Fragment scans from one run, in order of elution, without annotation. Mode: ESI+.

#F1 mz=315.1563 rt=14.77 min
[136.084,1000]
[315.153,803]
[82.942,604]
[227.059,477]
[71.086,462]
[238.940,383]
[195.135,378]
[270.154,366]
[227.082,357]
[269.143,355]
[109.104,309]
[250.966,276]
[200.925,251]
[283.136,215]
[269.965,201]
[100.075,184]
[185.088,155]
[123.077,145]

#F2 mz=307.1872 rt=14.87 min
[197.084,1000]
[307.186,847]
[243.087,190]
[84.959,178]
[197.888,143]
[55.052,126]
[271.213,125]
[159.074,123]
[233.155,115]
[256.916,109]
[184.925,108]
[81.066,98]
[97.102,84]
[83.083,83]
[160.987,81]
[228.085,77]
[201.092,75]
[219.009,73]

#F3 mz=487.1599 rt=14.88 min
[487.159,1000]
[357.145,178]
[133.089,135]
[454.976,133]
[455.165,108]
[360.005,80]
[104.032,78]
[119.082,67]
[265.175,60]
[204.910,60]
[469.307,50]
[90.977,48]
[423.091,46]
[252.137,45]
[409.164,42]
[299.092,42]
[229.141,41]
[419.084,39]

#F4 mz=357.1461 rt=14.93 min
[357.148,1000]
[247.099,109]
[325.210,86]
[240.892,85]
[90.987,71]
[80.949,66]
[279.012,63]
[150.134,63]
[315.120,55]
[109.099,50]
[171.104,42]
[213.108,42]
[69.067,41]
[95.082,40]
[310.220,38]
[293.069,37]
[265.126,36]
[225.061,35]

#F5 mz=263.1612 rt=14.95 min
[84.960,1000]
[173.042,960]
[216.913,717]
[56.048,656]
[88.976,582]
[81.068,469]
[58.067,468]
[80.949,468]
[230.923,444]
[231.134,436]
[122.077,430]
[75.025,385]
[154.951,338]
[57.068,337]
[198.935,325]
[168.024,241]
[214.029,215]
[169.915,208]

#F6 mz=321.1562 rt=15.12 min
[321.154,1000]
[97.065,219]
[141.015,213]
[107.071,208]
[191.140,140]
[247.043,78]
[303.276,73]
[289.002,62]
[300.944,35]
[206.994,30]
[207.144,20]
[199.189,16]
[107.110,11]
[137.072,8]

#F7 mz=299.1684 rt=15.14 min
[211.086,1000]
[183.092,323]
[253.133,177]
[210.078,142]
[299.164,88]
[55.055,74]
[177.125,73]
[99.077,68]
[93.054,59]
[263.200,49]
[143.003,40]
[81.065,37]
[151.042,31]
[153.127,31]
[271.145,30]
[252.998,15]
[268.256,14]
[253.872,11]

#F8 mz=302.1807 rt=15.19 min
[302.181,1000]
[106.084,406]
[247.978,179]
[137.129,159]
[74.061,150]
[182.158,125]
[284.290,109]
[71.084,95]
[225.186,88]
[256.127,86]
[221.184,85]
[283.956,85]
[267.187,82]
[74.093,78]
[221.034,67]
[145.004,64]
[218.129,64]
[85.097,41]

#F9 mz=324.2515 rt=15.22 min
[324.254,1000]
[60.080,90]
[279.839,87]
[192.112,67]
[292.195,62]
[292.856,38]
[307.252,37]
[293.019,32]
[316.053,32]
[293.063,28]
[279.154,27]
[306.177,25]
[292.011,20]
[247.167,20]
[277.911,17]
[263.207,15]
[292.962,11]
[319.313,11]

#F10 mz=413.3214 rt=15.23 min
[413.322,1000]
[301.140,122]
[189.014,36]
[72.081,34]
[183.033,29]
[170.999,28]
[85.102,26]
[293.095,22]
[83.082,20]
[58.063,19]
[348.969,19]
[179.121,18]
[87.060,17]
[349.280,14]
[143.905,13]
[151.110,13]
[302.145,11]
[304.082,10]

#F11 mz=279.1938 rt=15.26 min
[279.191,1000]
[71.087,85]
[157.896,54]
[247.083,47]
[260.926,40]
[167.030,37]
[261.183,34]
[150.024,32]
[247.956,29]
[246.910,28]
[173.128,27]
[113.130,27]
[205.152,25]
[243.206,22]
[247.162,13]
[205.078,11]
[246.851,10]
[246.960,9]

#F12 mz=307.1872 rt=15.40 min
[307.187,1000]
[235.167,146]
[248.136,109]
[289.148,87]
[211.100,83]
[84.956,74]
[247.148,60]
[243.041,56]
[256.916,44]
[251.760,41]
[149.093,37]
[210.917,36]
[123.038,31]
[199.059,31]
[239.881,31]
[235.198,21]
[192.999,13]
[205.901,12]

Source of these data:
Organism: Mus musculus
Mass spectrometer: 6545 Q-TOF LC/MS
Treatment: untreated
Latitude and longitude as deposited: 40.00 N, 83.02 W
Extract: chloroform-methanol-water (1:3:1)
Health: healthy
Material: bronchoalveolar lavage fluid
Title: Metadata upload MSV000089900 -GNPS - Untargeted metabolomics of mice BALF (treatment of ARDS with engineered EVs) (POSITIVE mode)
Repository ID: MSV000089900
